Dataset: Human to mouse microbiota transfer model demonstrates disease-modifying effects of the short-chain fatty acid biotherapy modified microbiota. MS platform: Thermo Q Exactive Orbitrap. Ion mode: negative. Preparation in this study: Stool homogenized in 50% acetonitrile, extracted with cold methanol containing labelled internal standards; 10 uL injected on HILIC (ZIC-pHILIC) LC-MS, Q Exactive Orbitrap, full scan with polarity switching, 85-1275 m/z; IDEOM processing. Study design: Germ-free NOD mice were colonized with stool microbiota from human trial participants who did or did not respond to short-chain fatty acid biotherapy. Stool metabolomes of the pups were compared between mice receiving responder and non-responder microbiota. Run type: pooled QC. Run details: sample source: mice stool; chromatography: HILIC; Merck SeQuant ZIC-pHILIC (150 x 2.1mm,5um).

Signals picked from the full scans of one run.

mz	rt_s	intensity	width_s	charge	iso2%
470.145	867	3.3e5	18	-	-
336.073	867	3.2e5	37	-	-
430.158	868	4.9e5	18	-	-
261.073	868	4.8e5	18	-	-
170.046	868	4.5e5	26	-	-
146.065	868	3.0e5	5	-	-
277.140	868	3.0e5	22	-	-
249.097	869	8.2e5	15	-	-
215.067	869	2.7e5	91	-	-
217.029	870	2.7e6	17	-	-
206.057	870	1.2e6	36	1	-
255.051	870	1.2e6	34	-	-
256.094	870	8.0e5	22	-	-
123.061	870	5.3e5	17	-	-
286.105	870	4.8e5	29	-	-
267.029	870	4.6e5	18	-	-
357.142	870	3.1e5	47	-	-
314.055	870	2.6e5	31	-	-
173.045	871	7.7e5	45	-	-
94.980	872	2.6e6	7	-	-
239.077	872	6.5e5	38	-	-
315.072	872	5.1e5	17	-	-
176.044	872	4.3e5	18	-	-
299.079	872	3.3e5	26	-	-
343.125	872	3.1e5	44	-	-
334.125	872	2.9e5	20	-	-
298.115	872	2.9e5	11	-	-
356.146	872	2.8e5	24	-	-
205.071	873	1.1e6	34	-	-
238.039	873	7.5e5	21	-	-
226.083	873	4.8e5	15	-	-
206.067	873	4.5e5	15	-	-
404.179	873	4.4e5	17	-	-
221.078	873	3.1e5	42	-	-
145.050	874	4.3e5	59	-	-
215.115	874	3.7e5	15	-	-
374.166	874	2.8e5	18	-	-
278.088	875	8.9e5	30	-	-
121.029	875	7.5e5	21	-	-
216.036	875	7.4e5	18	-	-
163.073	875	2.9e5	22	-	-
291.156	875	2.8e5	20	-	-
146.030	875	2.8e5	7	-	-
164.071	876	1.2e6	26	-	-
314.100	876	3.5e5	31	-	-
301.104	876	2.8e5	27	-	-
243.062	877	7.4e5	34	-	-
247.046	877	6.1e5	26	-	-
225.061	877	5.0e5	28	-	-
340.151	877	4.1e5	15	-	-
242.078	877	2.7e5	28	-	-
270.061	877	1.1e6	22	-	-
311.056	877	7.6e5	61	-	-
210.040	877	6.0e5	37	-	-
446.177	877	5.9e5	16	-	-
227.023	877	5.1e5	23	-	-
367.104	877	5.0e5	15	-	-
309.109	877	3.8e5	21	-	-
316.068	877	3.4e5	35	-	-
452.140	877	3.3e5	85	-	-
258.109	877	2.7e5	30	-	-
314.135	878	2.2e6	16	-	-
362.108	878	5.3e5	38	-	-
368.098	878	3.2e5	16	-	-
285.028	879	1.0e6	18	-	-
501.095	879	4.2e5	26	2	-
447.173	879	3.7e5	28	-	-
215.023	879	3.5e5	18	-	-
271.129	879	3.3e5	17	-	-
392.118	879	2.7e5	20	-	-
204.051	880	2.3e6	20	1	-
260.077	880	1.1e6	34	-	-
223.109	880	9.9e5	14	-	-
194.039	880	3.6e5	26	-	-
501.145	880	2.7e5	39	-	-
200.056	881	2.3e6	37	-	-
225.007	881	1.2e6	74	-	-
244.082	881	9.3e5	21	-	-
425.167	881	3.7e5	23	-	-
277.056	881	3.6e5	19	-	-
259.013	881	3.1e5	22	-	-
408.149	882	3.0e5	33	-	-
186.051	882	2.9e5	18	-	-
187.109	883	2.2e6	16	1	-
264.109	883	1.2e6	17	-	-
202.083	884	1.2e6	18	-	-
222.991	884	9.2e5	19	-	-
324.094	884	2.9e5	27	-	-
333.728	884	2.7e5	21	-	-
94.980	885	2.6e6	13	-	-
173.057	885	1.6e6	16	-	-
163.061	885	1.2e6	27	-	-
299.041	885	1.1e6	17	-	-
227.104	885	5.2e5	19	-	-
132.066	885	3.1e5	18	-	-
315.130	886	1.7e6	17	1	-
415.174	886	8.5e5	36	-	-
161.056	886	3.6e5	15	-	-
156.066	886	2.8e5	66	-	-
259.082	888	8.1e5	20	-	-
312.120	888	4.9e5	13	-	-
317.087	888	3.2e5	19	-	-
394.172	888	3.0e5	19	-	-
416.119	888	4.5e5	33	-	-
354.104	888	3.8e5	16	-	-
291.071	888	3.4e5	40	-	-
271.057	889	1.1e6	15	-	-
222.044	889	9.7e5	42	1	-
244.045	889	9.4e5	25	-	-
241.035	889	7.6e5	21	-	-
199.061	889	7.4e5	28	-	-
129.039	889	6.3e5	17	-	-
153.055	889	5.2e5	22	-	-
184.061	889	5.0e5	27	-	-
270.109	889	4.7e5	20	-	-
169.031	889	4.5e5	16	-	-
208.020	889	4.2e5	15	-	-
272.125	889	3.9e5	28	-	-
283.104	889	3.8e5	27	-	-
285.061	889	3.6e5	48	-	-
92.047	889	3.5e5	20	-	-
137.024	889	3.3e5	18	-	-
420.133	889	2.9e5	38	-	-
344.097	889	2.9e5	23	-	-
234.062	890	2.8e6	22	1	-
94.980	890	2.7e6	7	-	-
273.061	890	1.5e6	75	-	-
146.026	890	1.1e6	13	-	-
415.183	890	1.0e6	15	-	-
335.146	890	9.7e5	18	-	-
276.072	890	8.9e5	29	-	-
265.083	890	8.4e5	16	-	-
245.078	890	6.2e5	16	-	-
87.008	890	5.1e5	24	-	-
279.018	890	4.5e5	21	-	-
391.135	890	4.5e5	29	-	-
329.110	890	4.0e5	10	-	-
204.088	890	3.6e5	12	-	-
281.114	890	2.7e5	7	-	-
152.059	891	2.6e6	15	-	-
326.109	891	1.8e6	31	-	-
146.036	891	1.6e6	12	-	-
246.061	891	1.2e6	35	1	-
186.026	891	7.3e5	18	-	-
257.125	891	4.8e5	16	-	-
330.097	891	4.0e5	20	-	-
361.125	891	3.8e5	22	-	-
337.061	891	3.1e5	13	-	-
102.056	892	2.8e6	17	1	-
232.046	892	2.3e6	16	1	-
315.081	892	2.1e6	13	-	-
286.060	892	1.1e6	69	-	-
290.070	892	8.0e5	16	-	-
181.014	892	7.2e5	20	-	-
319.066	892	4.7e5	12	-	-
184.001	892	4.2e5	16	-	-
435.113	892	3.6e5	16	-	-
202.003	893	1.2e6	16	-	-
147.043	893	8.4e5	17	-	-
340.125	893	7.3e5	19	1	-
325.035	893	6.0e5	15	-	-
305.106	893	4.6e5	25	-	-
458.149	893	2.8e5	9	-	-
150.023	894	1.7e6	16	2	-
301.053	894	1.2e6	17	-	-
348.091	894	1.0e6	28	-	-
300.049	894	7.1e5	16	-	-
241.002	894	7.0e5	16	-	-
297.145	894	5.6e5	15	-	-
216.059	894	3.2e5	15	-	-
329.087	894	2.9e5	22	-	-
279.072	894	2.9e5	56	-	-
88.040	895	2.4e6	11	-	-
224.067	895	1.7e6	16	-	-
297.083	895	8.0e5	28	-	-
182.046	895	5.3e5	22	-	-
451.193	895	4.2e5	70	-	-
430.229	895	4.1e5	17	-	-
327.113	895	3.4e5	22	-	-
263.039	895	3.1e5	36	-	-
228.051	896	5.8e5	40	-	-
280.104	896	5.6e5	23	-	-
236.023	896	3.3e5	14	-	-
314.100	896	2.9e5	8	-	-
303.072	897	1.5e6	23	-	-
280.092	897	6.2e5	21	-	-
248.023	897	4.1e5	18	-	-
331.046	897	3.0e5	16	-	-
391.172	897	2.8e5	18	-	-
94.980	898	2.7e6	10	-	-
328.096	898	3.2e5	11	-	-
280.049	898	3.2e5	17	-	-
308.098	898	1.7e6	22	1	-
90.971	898	1.1e6	54	-	-
488.162	898	8.5e5	13	1	-
219.051	898	8.1e5	34	-	-
188.104	898	5.0e5	15	-	-
94.030	898	3.8e5	25	-	-
296.162	898	3.3e5	18	-	-
310.057	898	3.2e5	18	-	-
384.095	898	3.1e5	19	-	-
146.065	899	1.3e6	11	-	-
445.157	899	4.0e5	26	-	-
389.167	899	3.8e5	22	-	-
240.018	899	3.4e5	17	-	-
188.068	899	3.4e5	12	-	-
256.094	899	3.0e5	9	-	-
187.061	899	2.8e5	25	-	-
223.028	900	6.8e5	20	-	-
355.150	900	5.5e5	15	-	-
240.091	900	3.1e5	6	-	-
329.135	900	3.0e5	11	-	-
302.055	900	2.9e5	23	-	-
327.093	901	2.2e6	16	-	-
199.025	901	1.2e6	23	-	-
266.089	901	1.1e6	18	-	-
167.044	901	6.5e5	13	-	-
290.045	901	5.1e5	26	-	-
430.194	901	3.9e5	21	-	-
317.147	901	3.5e5	15	-	-
245.029	901	2.7e5	63	-	-
178.043	902	1.0e6	22	-	-
173.093	902	6.4e5	11	-	-
306.119	902	5.9e5	24	-	-
127.051	902	5.8e5	13	-	-
269.089	902	5.3e5	27	-	-
293.123	902	3.3e5	14	-	-
124.040	903	2.7e6	21	1	-
229.035	903	9.9e5	26	-	-
87.008	903	5.1e5	14	-	-
464.214	903	4.1e5	17	-	-
155.035	903	3.2e5	57	-	-
174.025	903	3.1e5	11	-	-
359.062	904	2.9e6	22	-	-
152.072	904	9.8e5	15	-	-
325.125	904	5.5e5	10	-	-
366.104	904	2.8e5	17	-	-
346.126	904	2.7e5	16	-	-
101.024	905	2.6e6	50	1	-
196.061	905	9.4e5	19	-	-
144.078	905	5.6e5	15	-	-
153.017	905	5.1e5	16	-	-
162.049	905	4.1e5	21	-	-
342.112	906	1.2e6	15	1	-
373.159	906	7.4e5	16	-	-
381.101	906	3.4e5	16	-	-
277.104	906	3.3e5	19	-	-
141.004	906	2.9e5	16	-	-
126.056	906	2.9e5	31	-	-
143.035	907	1.9e6	48	1	-
359.120	907	1.4e6	15	1	-
149.045	907	8.1e5	25	-	-
363.090	907	3.8e5	16	-	-
290.101	907	3.4e5	16	-	-
313.152	907	3.2e5	20	-	-
423.119	907	3.1e5	20	-	-
531.277	907	3.0e5	19	-	-
260.125	908	2.6e6	14	-	-
119.035	908	2.3e6	47	-	-
160.061	908	1.6e6	19	-	-
141.017	908	1.1e6	17	-	-
357.142	908	6.3e5	20	-	-
360.065	908	5.1e5	21	-	-
474.146	908	4.9e5	21	-	-
125.024	908	4.0e5	29	-	-
291.120	908	3.7e5	17	-	-
340.110	909	8.5e5	15	-	-
227.039	909	6.1e5	24	-	-
314.087	909	4.0e5	16	-	-
498.192	909	2.8e5	12	-	-
247.093	909	9.5e5	21	-	-
332.146	909	7.4e5	33	-	-
310.068	909	6.8e5	16	-	-
378.104	909	4.9e5	17	-	-
371.156	909	3.4e5	21	-	-
245.066	910	9.6e5	19	-	-
269.066	910	5.7e5	57	-	-
479.199	910	5.4e5	19	-	-
87.008	910	4.6e5	18	-	-
185.045	910	4.2e5	26	-	-
207.051	911	8.5e5	41	-	-
236.077	911	8.0e5	21	-	-
334.076	911	3.3e5	20	-	-
132.048	911	2.8e5	16	-	-
291.018	911	2.7e5	21	-	-
312.094	912	5.8e5	13	1	-
451.166	912	5.1e5	12	-	-
423.059	912	2.7e5	32	-	-
211.001	913	1.2e6	20	-	-
213.040	913	6.0e5	51	-	-
187.988	913	5.4e5	13	-	-
218.030	913	4.4e5	12	-	-
239.067	913	4.4e5	22	-	-
190.072	913	4.3e5	20	-	-
243.098	913	3.1e5	18	-	-
132.021	913	3.1e5	9	-	-
265.056	914	2.1e6	16	1	8
115.003	914	1.2e6	19	-	-
189.040	914	6.5e5	24	-	-
338.087	914	4.7e5	22	-	-
114.020	914	4.5e5	15	-	-
221.030	914	3.1e5	15	-	-
154.012	915	2.4e6	15	-	-
171.006	915	2.1e6	14	1	-
374.168	915	1.5e6	15	1	-
251.023	915	7.5e5	27	-	-
286.092	915	4.8e5	36	-	-
413.107	915	3.9e5	15	-	-
318.082	915	3.7e5	27	-	-
159.030	916	1.8e6	22	1	-
316.115	916	1.1e6	37	-	-
229.046	916	8.4e5	18	-	-
193.017	916	4.6e5	19	-	-
289.056	916	2.8e5	38	-	-
157.014	917	4.9e5	19	-	-
283.097	917	3.5e5	15	-	-
132.020	917	3.4e5	12	-	-
171.030	918	2.2e6	18	1	-
142.051	918	1.2e6	36	-	-
266.077	918	5.2e5	15	-	-
275.077	918	4.1e5	21	-	-
321.117	918	3.5e5	15	-	-
268.049	918	3.0e5	23	-	-
306.082	918	2.8e5	48	-	-
334.033	919	7.6e5	12	-	-
289.140	919	7.1e5	32	-	-
329.111	919	5.0e5	13	-	-
306.138	919	4.8e5	16	-	-
253.093	919	3.0e5	17	-	-
282.064	919	4.9e5	15	-	-
253.002	919	3.3e5	21	-	-
255.072	919	2.9e5	17	-	-
217.083	920	2.2e6	33	1	-
90.971	920	1.1e6	5	-	-
198.041	920	7.0e5	18	-	-
115.040	920	5.5e5	26	-	-
219.016	920	3.1e5	16	-	-
131.046	920	3.0e5	15	-	-
443.144	920	2.9e5	13	-	-
286.078	920	2.8e5	48	-	-
305.135	921	2.9e6	20	-	-
246.044	921	2.5e6	19	1	6
458.141	921	3.3e5	19	-	-
137.054	922	6.9e5	14	-	-
200.068	922	4.6e5	15	-	-
430.156	922	3.0e5	18	-	-
486.592	922	2.6e5	18	-	-
230.030	923	1.9e6	14	1	-
174.088	923	1.7e6	15	-	-
401.119	923	3.7e5	30	-	-
126.019	923	3.3e5	15	-	-
323.028	924	1.3e6	14	1	-
102.056	924	8.4e5	18	-	-
408.095	924	4.0e5	18	-	-
187.025	924	3.7e5	32	-	-
424.150	924	3.6e5	12	-	-
281.033	924	3.5e5	20	-	-
369.129	924	3.2e5	15	-	-
264.109	925	2.2e6	20	-	-
224.023	925	2.1e6	15	-	-
259.046	925	1.8e6	20	1	-
202.035	925	8.8e5	16	-	-
304.069	925	6.7e5	15	-	-
284.044	925	6.0e5	33	-	-
232.082	925	3.2e5	17	-	-
405.071	926	7.8e5	17	1	-
432.199	926	3.0e5	23	-	-
182.046	927	1.1e6	17	-	-
317.110	927	5.8e5	19	-	-
319.096	927	4.5e5	15	-	-
149.034	927	3.4e5	29	-	-
243.051	928	2.3e6	15	1	-
166.014	928	1.0e6	16	-	-
206.997	928	8.5e5	21	-	-
301.079	928	6.0e5	57	-	-
293.100	928	5.7e5	15	-	-
236.031	928	4.4e5	15	-	-
347.003	928	3.5e5	14	-	-
289.092	928	3.2e5	21	-	-
244.046	929	1.5e6	17	-	-
274.104	929	1.5e6	26	1	-
258.038	929	1.3e6	14	-	-
301.116	929	9.9e5	19	-	-
164.000	929	5.1e5	16	-	-
491.266	929	4.9e5	71	-	-
486.090	929	4.6e5	22	-	-
249.022	929	4.0e5	12	-	-
117.010	929	3.1e5	7	-	-
339.063	929	2.9e5	7	-	-
146.082	929	5.8e5	14	-	-
466.123	929	4.8e5	15	-	-
260.089	930	1.3e6	19	1	-
356.098	930	7.3e5	20	-	-
122.025	930	3.9e5	20	-	-
242.078	930	3.3e5	23	-	-
413.131	930	3.0e5	25	-	-
252.054	931	7.3e5	26	-	-
337.094	931	6.1e5	22	-	-
399.045	931	2.9e5	13	-	-
125.006	931	2.7e5	22	-	-
